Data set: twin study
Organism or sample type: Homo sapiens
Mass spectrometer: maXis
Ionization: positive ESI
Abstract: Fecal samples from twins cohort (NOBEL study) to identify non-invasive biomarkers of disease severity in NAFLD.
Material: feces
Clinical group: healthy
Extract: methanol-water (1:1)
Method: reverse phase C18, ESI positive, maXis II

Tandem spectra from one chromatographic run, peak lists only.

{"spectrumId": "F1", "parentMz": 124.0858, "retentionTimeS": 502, "mz": [107.057, 124.085], "rel_int": [37, 1000]}

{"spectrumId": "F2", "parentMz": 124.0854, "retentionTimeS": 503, "mz": [123.090, 123.959, 124.034, 124.086], "rel_int": [141, 36, 108, 1000]}

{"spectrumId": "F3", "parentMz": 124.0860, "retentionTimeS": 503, "mz": [83.060, 84.048, 115.958, 124.085], "rel_int": [55, 67, 27, 1000]}

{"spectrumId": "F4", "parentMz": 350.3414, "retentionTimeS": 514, "mz": [83.081, 85.101, 100.068, 107.085, 109.099, 122.106, 126.090, 127.147, 163.102, 184.205, 195.971, 207.147, 280.305, 321.353, 333.326, 350.341], "rel_int": [29, 31, 21, 36, 22, 38, 20, 42, 47, 21, 24, 27, 24, 47, 27, 1000]}

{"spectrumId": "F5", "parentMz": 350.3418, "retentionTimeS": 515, "mz": [79.058, 100.072, 101.072, 112.113, 114.091, 154.126, 164.153, 207.097, 320.870, 322.344, 332.255, 332.282, 348.219, 350.340], "rel_int": [91, 211, 104, 101, 60, 107, 67, 57, 138, 154, 67, 77, 64, 1000]}

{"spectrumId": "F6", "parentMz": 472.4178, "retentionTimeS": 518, "mz": [86.058, 94.063, 95.080, 111.111, 122.108, 126.088, 135.115, 137.117, 152.106, 159.121, 163.140, 211.161, 217.157, 229.194, 233.230, 249.981, 284.264, 308.157, 399.363, 424.437, 426.668, 428.357, 438.382, 453.392, 454.411, 455.382, 470.401, 472.418], "rel_int": [96, 24, 31, 36, 33, 38, 25, 27, 31, 31, 29, 29, 45, 25, 34, 25, 35, 26, 35, 27, 26, 26, 27, 36, 30, 96, 281, 1000]}

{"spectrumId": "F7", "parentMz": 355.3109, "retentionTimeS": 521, "mz": [95.080, 151.074, 165.089, 171.094, 174.111, 185.100, 186.119, 187.122, 199.123, 200.128, 213.138, 215.161, 239.176, 255.188, 258.990, 340.282, 353.158, 353.256, 353.669, 355.313], "rel_int": [36, 54, 80, 29, 54, 62, 190, 457, 43, 36, 116, 58, 31, 43, 25, 71, 31, 53, 56, 1000]}

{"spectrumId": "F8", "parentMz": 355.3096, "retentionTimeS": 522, "mz": [123.041, 131.069, 133.087, 137.059, 157.062, 169.078, 171.087, 172.095, 173.105, 174.117, 185.105, 186.112, 187.125, 188.126, 199.123, 202.164, 214.146, 313.190, 314.133, 340.285, 353.271, 355.312], "rel_int": [70, 47, 65, 65, 53, 50, 85, 173, 82, 67, 147, 59, 774, 41, 150, 70, 65, 59, 67, 44, 56, 1000]}

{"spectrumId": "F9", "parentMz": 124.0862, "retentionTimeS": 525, "mz": [83.057, 124.086], "rel_int": [64, 1000]}

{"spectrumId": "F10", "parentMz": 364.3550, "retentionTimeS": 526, "mz": [95.079, 124.115, 138.137, 199.082, 232.887, 237.922, 293.279, 295.324, 296.319, 346.345, 347.337, 362.353, 364.356], "rel_int": [108, 108, 143, 96, 120, 70, 116, 70, 85, 46, 50, 77, 1000]}

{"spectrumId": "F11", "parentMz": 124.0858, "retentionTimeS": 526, "mz": [83.058, 124.085], "rel_int": [110, 1000]}

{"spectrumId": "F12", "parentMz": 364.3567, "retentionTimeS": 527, "mz": [101.067, 136.090, 162.041, 184.890, 195.109, 252.268, 252.287, 289.140, 303.051, 346.349, 348.359, 364.352], "rel_int": [41, 56, 105, 58, 76, 50, 50, 108, 58, 99, 41, 1000]}
